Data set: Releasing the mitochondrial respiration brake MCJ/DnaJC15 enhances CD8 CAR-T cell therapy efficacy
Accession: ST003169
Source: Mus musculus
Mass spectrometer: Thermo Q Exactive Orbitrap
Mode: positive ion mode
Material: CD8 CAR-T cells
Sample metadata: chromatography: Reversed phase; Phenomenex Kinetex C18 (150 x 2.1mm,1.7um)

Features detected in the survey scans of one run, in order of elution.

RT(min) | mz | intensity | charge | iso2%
0.60 | 368.425 | 7.3e5 | - | -
0.60 | 389.904 | 6.1e5 | - | -
0.60 | 594.887 | 5.3e5 | - | -
0.60 | 400.904 | 4.3e5 | - | -
0.60 | 345.446 | 1.3e6 | - | -
0.60 | 461.580 | 1.1e6 | - | -
0.60 | 495.889 | 9.8e5 | - | -
0.60 | 261.956 | 9.4e5 | - | -
0.60 | 344.938 | 7.4e5 | - | -
0.60 | 419.894 | 7.3e5 | - | -
0.60 | 330.950 | 6.9e5 | - | -
0.60 | 342.962 | 6.2e5 | - | -
0.61 | 134.003 | 1.4e6 | - | -
0.61 | 384.441 | 1.2e6 | - | -
0.61 | 271.476 | 1.2e6 | - | -
0.61 | 464.920 | 1.1e6 | - | -
0.61 | 329.430 | 1.1e6 | - | -
0.61 | 368.920 | 1.0e6 | - | -
0.61 | 216.045 | 9.9e5 | - | -
0.61 | 502.899 | 9.8e5 | - | -
0.61 | 469.912 | 9.5e5 | - | -
0.61 | 138.034 | 8.7e5 | - | -
0.61 | 130.992 | 6.7e5 | - | -
0.61 | 377.925 | 1.3e6 | - | -
0.61 | 377.430 | 1.2e6 | - | -
0.61 | 257.943 | 1.1e6 | - | -
0.61 | 391.922 | 1.0e6 | - | -
0.61 | 381.938 | 1.0e6 | - | -
0.61 | 487.923 | 1.0e6 | - | -
0.61 | 432.912 | 1.0e6 | - | -
0.61 | 241.456 | 9.4e5 | - | -
0.61 | 448.928 | 9.4e5 | - | -
0.61 | 412.436 | 8.0e5 | - | -
0.61 | 177.034 | 7.1e5 | - | -
0.61 | 652.871 | 6.1e5 | - | -
0.61 | 509.885 | 5.7e5 | - | -
0.62 | 246.457 | 1.3e6 | - | -
0.62 | 426.904 | 1.3e6 | - | -
0.62 | 490.896 | 1.2e6 | - | -
0.62 | 488.902 | 1.1e6 | - | -
0.62 | 149.003 | 1.1e6 | - | -
0.62 | 264.960 | 1.1e6 | - | -
0.62 | 421.417 | 1.1e6 | - | -
0.62 | 177.009 | 1.0e6 | - | -
0.62 | 131.005 | 1.0e6 | - | -
0.62 | 285.474 | 1.0e6 | - | -
0.62 | 248.960 | 1.0e6 | - | -
0.62 | 610.879 | 1.0e6 | - | -
0.62 | 501.920 | 9.6e5 | - | -
0.62 | 165.034 | 8.6e5 | - | -
0.62 | 241.486 | 8.6e5 | - | -
0.62 | 468.892 | 7.5e5 | - | -
0.62 | 311.428 | 6.4e5 | - | -
0.62 | 497.883 | 6.0e5 | - | -
0.62 | 167.024 | 5.6e5 | - | -
0.62 | 296.960 | 1.3e6 | - | -
0.62 | 518.915 | 1.3e6 | - | -
0.62 | 485.941 | 1.2e6 | - | -
0.62 | 301.930 | 1.2e6 | - | -
0.62 | 409.899 | 1.2e6 | - | -
0.62 | 257.965 | 1.1e6 | - | -
0.62 | 204.969 | 1.1e6 | - | -
0.62 | 455.915 | 1.1e6 | - | -
0.62 | 373.929 | 1.1e6 | - | -
0.62 | 483.910 | 1.1e6 | - | -
0.62 | 378.418 | 1.0e6 | - | -
0.62 | 220.973 | 9.9e5 | - | -
0.62 | 274.466 | 9.4e5 | - | -
0.62 | 336.441 | 9.4e5 | - | -
0.62 | 185.490 | 8.4e5 | - | -
0.62 | 392.416 | 8.2e5 | - | -
0.62 | 274.462 | 8.1e5 | - | -
0.62 | 452.248 | 7.5e5 | - | -
0.62 | 323.967 | 7.3e5 | - | -
0.62 | 211.937 | 7.2e5 | - | -
0.62 | 197.499 | 6.9e5 | - | -
0.62 | 446.244 | 6.8e5 | - | -
0.62 | 321.935 | 6.3e5 | - | -
0.62 | 524.901 | 5.9e5 | - | -
0.62 | 435.583 | 5.6e5 | - | -
0.62 | 485.904 | 5.3e5 | - | -
0.62 | 106.008 | 5.2e5 | - | -
0.62 | 72.986 | 5.2e5 | - | -
0.62 | 381.904 | 1.4e6 | - | -
0.62 | 324.933 | 1.2e6 | - | -
0.62 | 458.888 | 1.2e6 | - | -
0.62 | 285.452 | 1.2e6 | - | -
0.62 | 435.909 | 1.2e6 | - | -
0.62 | 208.506 | 1.1e6 | - | -
0.62 | 322.914 | 1.1e6 | - | -
0.62 | 419.422 | 1.0e6 | - | -
0.62 | 511.881 | 1.0e6 | - | -
0.62 | 534.884 | 9.9e5 | - | -
0.62 | 624.900 | 9.8e5 | - | -
0.62 | 202.029 | 9.7e5 | - | -
0.62 | 287.955 | 9.5e5 | - | -
0.62 | 276.447 | 9.3e5 | - | -
0.62 | 290.444 | 9.3e5 | - | -
0.62 | 390.901 | 8.7e5 | - | -
0.62 | 167.013 | 8.6e5 | - | -
0.62 | 189.034 | 8.4e5 | - | -
0.62 | 234.940 | 8.0e5 | - | -
0.62 | 232.460 | 7.9e5 | - | -
0.62 | 134.039 | 6.9e5 | - | -
0.62 | 237.452 | 6.7e5 | - | -
0.62 | 410.888 | 5.1e5 | - | -
0.63 | 305.956 | 1.3e6 | - | -
0.63 | 476.899 | 1.3e6 | - | -
0.63 | 280.451 | 1.2e6 | - | -
0.63 | 361.909 | 1.2e6 | - | -
0.63 | 374.951 | 1.1e6 | - | -
0.63 | 451.902 | 1.1e6 | - | -
0.63 | 351.962 | 1.1e6 | - | -
0.63 | 247.943 | 1.1e6 | - | -
0.63 | 375.906 | 1.0e6 | - | -
0.63 | 275.953 | 1.0e6 | - | -
0.63 | 441.918 | 9.9e5 | - | -
0.63 | 202.470 | 9.8e5 | - | -
0.63 | 260.464 | 9.5e5 | - | -
0.63 | 499.902 | 9.4e5 | - | -
0.63 | 508.907 | 8.9e5 | - | -
0.63 | 364.421 | 8.9e5 | - | -
0.63 | 291.983 | 8.8e5 | - | -
0.63 | 94.045 | 8.7e5 | - | -
0.63 | 436.907 | 8.7e5 | - | -
0.63 | 557.886 | 8.5e5 | - | -
0.63 | 281.003 | 8.1e5 | - | -
0.63 | 486.883 | 7.6e5 | - | -
0.63 | 212.990 | 7.6e5 | - | -
0.63 | 113.005 | 7.4e5 | - | -
0.63 | 291.945 | 7.2e5 | - | -
0.63 | 512.920 | 7.0e5 | - | -
0.63 | 462.431 | 6.7e5 | - | -
0.63 | 121.021 | 5.2e5 | - | -
0.63 | 73.532 | 1.3e6 | - | -
0.63 | 285.443 | 1.3e6 | - | -
0.63 | 247.958 | 1.3e6 | - | -
0.63 | 125.986 | 1.3e6 | - | -
0.63 | 352.904 | 1.2e6 | - | -
0.63 | 458.417 | 1.2e6 | - | -
0.63 | 206.474 | 1.1e6 | - | -
0.63 | 453.425 | 1.0e6 | - | -
0.63 | 172.956 | 1.0e6 | - | -
0.63 | 221.995 | 1.0e6 | - | -
0.63 | 201.990 | 9.9e5 | - | -
0.63 | 386.435 | 9.8e5 | - | -
0.63 | 342.448 | 9.5e5 | - | -
0.63 | 110.020 | 9.3e5 | - | -
0.63 | 365.451 | 8.8e5 | - | -
0.63 | 481.891 | 8.4e5 | - | -
0.63 | 436.926 | 7.9e5 | - | -
0.63 | 452.896 | 7.8e5 | - | -
0.63 | 450.922 | 7.6e5 | - | -
0.63 | 79.018 | 6.8e5 | - | -
0.63 | 289.456 | 6.5e5 | - | -
0.63 | 418.915 | 6.3e5 | - | -
0.64 | 380.918 | 9.5e5 | - | -
0.64 | 528.871 | 3.5e5 | - | -
0.65 | 254.920 | 1.3e6 | - | -
0.65 | 212.935 | 1.0e6 | - | -
0.65 | 292.944 | 1.0e6 | - | -
0.65 | 252.951 | 7.4e5 | - | -
0.65 | 294.912 | 7.1e5 | - | -
0.65 | 140.972 | 7.0e5 | - | -
0.65 | 430.888 | 4.9e5 | - | -
0.65 | 256.917 | 4.6e5 | - | -
0.65 | 198.966 | 3.7e5 | - | -
0.65 | 526.871 | 3.7e5 | - | -
0.65 | 365.194 | 2.3e5 | - | -
0.65 | 566.890 | 1.0e6 | - | -
0.65 | 468.911 | 9.3e5 | - | -
0.65 | 96.922 | 4.7e5 | - | -
0.65 | 312.879 | 2.2e5 | - | -
0.66 | 342.869 | 1.4e6 | - | -
0.66 | 354.894 | 1.3e6 | - | -
0.66 | 487.032 | 1.2e6 | - | -
0.66 | 412.853 | 1.2e6 | - | -
0.66 | 284.910 | 1.2e6 | - | -
0.66 | 546.831 | 1.2e6 | - | -
0.66 | 422.882 | 1.2e6 | - | -
0.66 | 480.840 | 9.0e5 | - | -
0.66 | 344.866 | 8.2e5 | - | -
0.66 | 296.921 | 7.0e5 | - | -
0.66 | 692.836 | 6.7e5 | - | -
0.66 | 148.935 | 5.3e5 | - | -
0.66 | 234.894 | 5.1e5 | - | -
0.66 | 368.871 | 5.0e5 | - | -
0.66 | 470.812 | 4.8e5 | - | -
0.66 | 606.787 | 3.6e5 | - | -
0.66 | 389.055 | 3.6e5 | - | -
0.66 | 349.062 | 3.1e5 | - | -
0.66 | 268.926 | 2.5e5 | - | -
0.66 | 98.919 | 1.5e5 | - | -
0.66 | 128.069 | 1.4e5 | - | -
0.66 | 274.939 | 1.3e6 | - | -
0.66 | 191.040 | 1.3e6 | - | -
0.66 | 262.077 | 1.2e6 | - | -
0.66 | 208.891 | 1.0e6 | - | -
0.66 | 82.945 | 9.7e5 | - | -
0.66 | 265.112 | 7.6e5 | - | -
0.66 | 274.881 | 7.4e5 | - | -
0.66 | 543.151 | 7.2e5 | - | -
0.66 | 400.827 | 6.8e5 | - | -
0.66 | 468.815 | 6.4e5 | - | -
0.66 | 276.878 | 4.7e5 | - | -
0.66 | 206.951 | 4.4e5 | - | -
0.66 | 411.013 | 4.2e5 | - | -
0.66 | 234.946 | 3.3e5 | - | -
0.66 | 302.934 | 2.7e5 | - | -
0.66 | 177.025 | 2.7e5 | - | -
0.66 | 303.057 | 1.7e5 | - | -
0.66 | 164.029 | 1.5e5 | - | -
0.66 | 65.272 | 1.0e5 | - | -
0.66 | 205.068 | 1.1e6 | - | -
0.66 | 281.075 | 1.1e6 | - | -
0.66 | 136.048 | 1.0e6 | - | -
0.66 | 398.987 | 9.6e5 | - | -
0.66 | 169.986 | 8.9e5 | - | -
0.66 | 246.944 | 8.8e5 | - | -
0.66 | 521.169 | 6.5e5 | - | -
0.66 | 343.025 | 6.4e5 | - | -
0.66 | 164.930 | 6.2e5 | - | -
0.66 | 456.946 | 5.2e5 | - | -
0.66 | 192.024 | 4.3e5 | - | -
0.66 | 206.055 | 4.1e5 | - | -
0.66 | 263.064 | 4.0e5 | - | -
0.66 | 178.009 | 3.4e5 | - | -
0.66 | 339.033 | 3.1e5 | - | -
0.66 | 214.006 | 3.0e5 | - | -
0.66 | 142.948 | 2.9e5 | - | -
0.66 | 164.128 | 2.9e5 | - | -
0.66 | 200.097 | 2.6e5 | - | -
0.66 | 184.557 | 2.4e5 | - | -
0.66 | 164.008 | 1.7e5 | - | -
0.66 | 309.070 | 1.7e5 | - | -
0.66 | 151.048 | 1.5e5 | - | -
0.66 | 185.990 | 1.4e5 | - | -
0.66 | 152.032 | 1.3e5 | - | -
0.67 | 90.055 | 1.3e6 | - | -
0.67 | 134.045 | 1.1e6 | - | -
0.67 | 184.969 | 7.6e5 | - | -
0.67 | 148.004 | 7.1e5 | - | -
0.67 | 106.086 | 7.0e5 | - | -
0.67 | 377.005 | 5.8e5 | - | -
0.67 | 133.061 | 5.8e5 | - | -
0.67 | 284.929 | 4.7e5 | - | -
0.67 | 201.087 | 4.7e5 | - | -
0.67 | 235.980 | 4.2e5 | - | -
0.67 | 106.050 | 4.1e5 | - | -
0.67 | 208.985 | 3.9e5 | - | -
0.67 | 129.102 | 3.6e5 | - | -
0.67 | 501.163 | 3.4e5 | - | -
0.67 | 199.000 | 3.2e5 | - | -
0.67 | 181.986 | 2.8e5 | - | -
0.67 | 256.069 | 2.7e5 | - | -
0.67 | 443.128 | 2.4e5 | - | -
0.67 | 437.029 | 2.3e5 | - | -
0.67 | 302.939 | 2.2e5 | - | -
0.67 | 155.043 | 2.2e5 | - | -
0.67 | 222.001 | 1.7e5 | - | -
0.67 | 361.048 | 1.7e5 | - | -
0.67 | 293.025 | 1.5e5 | - | -
0.67 | 170.042 | 1.4e5 | - | -
0.67 | 166.959 | 1.4e5 | - | -
0.67 | 399.045 | 1.3e5 | - | -
0.67 | 497.009 | 1.1e5 | - | -
0.67 | 128.904 | 1.1e5 | - | -
0.67 | 237.012 | 9.8e4 | - | -
0.67 | 273.962 | 9.1e4 | - | -
0.67 | 225.996 | 1.2e6 | - | -
0.67 | 234.952 | 8.2e5 | - | -
0.67 | 132.066 | 7.9e5 | - | -
0.67 | 214.051 | 6.6e5 | 2 | -
0.67 | 120.066 | 5.9e5 | - | -
0.67 | 280.984 | 5.6e5 | - | -
0.67 | 258.967 | 5.6e5 | 1 | -
0.67 | 478.194 | 5.5e5 | - | -
0.67 | 275.978 | 5.5e5 | - | -
0.67 | 549.972 | 3.7e5 | - | -
0.67 | 259.964 | 3.7e5 | - | -
0.67 | 577.967 | 3.5e5 | - | -
0.67 | 267.952 | 3.3e5 | - | -
0.67 | 322.999 | 3.3e5 | - | -
0.67 | 264.995 | 3.1e5 | - | -
0.67 | 233.024 | 2.9e5 | - | -
0.67 | 205.029 | 2.8e5 | - | -
0.67 | 176.103 | 2.6e5 | - | -
0.67 | 236.939 | 2.6e5 | - | -
0.67 | 262.946 | 2.4e5 | - | -
0.67 | 245.968 | 2.2e5 | - | -
0.67 | 274.944 | 1.7e5 | - | -
0.67 | 221.017 | 1.5e5 | - | -
0.67 | 402.898 | 1.5e5 | - | -
0.67 | 76.039 | 1.3e5 | - | -
0.67 | 323.012 | 1.2e5 | - | -
0.67 | 383.116 | 1.1e5 | - | -
0.67 | 264.936 | 1.1e5 | - | -
0.67 | 244.936 | 9.9e4 | - | -
0.67 | 113.071 | 9.3e4 | - | -
0.67 | 180.990 | 9.0e4 | - | -
0.67 | 130.905 | 8.1e4 | - | -
0.68 | 301.017 | 1.3e6 | 1 | -
0.68 | 199.997 | 1.1e6 | - | -
0.68 | 184.073 | 1.1e6 | 1 | -
0.68 | 365.171 | 3.9e5 | - | -
0.68 | 215.967 | 3.7e5 | - | -
0.68 | 212.964 | 2.7e5 | - | -
0.68 | 102.055 | 2.7e5 | - | -
0.68 | 142.026 | 2.5e5 | - | -
0.68 | 311.001 | 1.6e5 | - | -
0.68 | 159.076 | 1.6e5 | - | -
0.68 | 198.985 | 1.6e5 | - | -
0.68 | 252.962 | 1.5e5 | - | -
0.68 | 627.949 | 9.2e4 | - | -
0.68 | 335.945 | 8.8e4 | - | -
0.68 | 356.516 | 8.7e4 | - | -
0.68 | 416.986 | 7.7e4 | - | -
0.68 | 251.034 | 9.4e5 | - | -
0.68 | 319.027 | 9.3e5 | - | -
0.68 | 385.092 | 7.3e5 | 1 | -
0.68 | 215.013 | 5.8e5 | - | -
0.68 | 354.169 | 5.3e5 | 1 | -
0.68 | 365.105 | 4.8e5 | 1 | -
0.68 | 119.086 | 3.3e5 | - | -
0.68 | 187.018 | 2.7e5 | - | -
0.68 | 209.982 | 2.7e5 | - | -
0.68 | 427.095 | 2.2e5 | - | -
0.68 | 90.091 | 2.2e5 | - | -
0.68 | 337.934 | 1.9e5 | - | -
0.68 | 434.996 | 1.8e5 | - | -
0.68 | 285.963 | 1.6e5 | - | -
0.68 | 233.982 | 1.6e5 | - | -
0.68 | 484.979 | 1.5e5 | - | -
0.68 | 355.944 | 1.4e5 | - | -
0.68 | 297.040 | 1.3e5 | - | -
0.68 | 223.013 | 1.3e5 | - | -
0.68 | 259.957 | 1.3e5 | - | -
0.68 | 241.005 | 1.1e5 | - | -
0.68 | 122.027 | 1.0e5 | - | -
0.68 | 362.972 | 9.9e4 | - | -
0.68 | 265.023 | 9.8e4 | - | -
0.68 | 243.046 | 9.8e4 | - | -
0.68 | 166.053 | 9.8e4 | - | -
0.68 | 189.014 | 9.6e4 | - | -
0.68 | 144.066 | 9.2e4 | - | -
0.68 | 183.086 | 8.2e4 | - | -
0.68 | 314.918 | 8.0e4 | - | -
0.68 | 322.926 | 7.9e4 | - | -
0.68 | 407.074 | 7.7e4 | - | -
0.68 | 466.968 | 6.8e4 | - | -
0.68 | 137.990 | 6.7e4 | - | -
0.68 | 347.022 | 6.6e4 | - | -
0.68 | 216.996 | 5.7e4 | - | -
0.68 | 303.032 | 5.7e4 | - | -
0.68 | 408.997 | 5.6e4 | - | -
0.68 | 546.203 | 4.0e4 | - | -
0.68 | 109.101 | 4.0e4 | - | -
0.69 | 127.073 | 4.5e5 | - | -
0.69 | 300.938 | 3.9e5 | - | -
0.69 | 272.943 | 3.0e5 | - | -
0.69 | 145.050 | 1.9e5 | - | -
0.69 | 113.000 | 1.1e5 | - | -
0.69 | 149.003 | 9.7e4 | - | -
0.69 | 303.006 | 8.7e4 | - | -
0.69 | 85.042 | 7.7e4 | - | -
0.69 | 290.909 | 6.9e4 | - | -
0.69 | 244.948 | 6.4e4 | - | -
0.69 | 240.996 | 5.1e4 | - | -
0.69 | 101.060 | 5.1e4 | - | -
0.69 | 112.062 | 9.1e5 | - | -
0.69 | 277.967 | 1.9e5 | - | -
0.69 | 346.009 | 1.7e5 | - | -
0.69 | 367.082 | 1.7e5 | - | -
0.69 | 146.118 | 1.3e5 | - | -
0.69 | 204.087 | 7.3e4 | - | -
0.69 | 352.910 | 6.4e4 | - | -
0.69 | 231.011 | 5.7e4 | - | -
0.70 | 127.039 | 1.6e5 | - | -
0.70 | 70.065 | 9.9e4 | - | -
0.70 | 131.118 | 9.3e4 | - | -
0.70 | 324.059 | 6.5e4 | - | -
0.70 | 297.076 | 4.9e4 | - | -
0.70 | 163.018 | 1.6e5 | - | -
0.70 | 264.057 | 1.3e5 | - | -
0.70 | 255.232 | 1.2e5 | - | -
0.70 | 317.056 | 7.3e4 | - | -
0.70 | 121.072 | 6.1e4 | - | -
0.70 | 360.150 | 5.2e4 | - | -
0.70 | 266.054 | 4.9e4 | - | -
0.70 | 157.086 | 4.8e4 | - | -
0.71 | 246.091 | 2.6e5 | - | -
0.71 | 87.081 | 1.8e5 | - | -
0.71 | 229.118 | 1.0e5 | - | -
0.71 | 518.296 | 4.4e4 | - | -
0.71 | 125.060 | 3.9e4 | - | -
0.71 | 175.108 | 3.9e4 | - | -
0.71 | 369.352 | 7.6e4 | - | -
0.71 | 181.979 | 2.2e5 | - | -
0.71 | 212.932 | 2.2e5 | - | -
0.71 | 277.176 | 1.3e5 | - | -
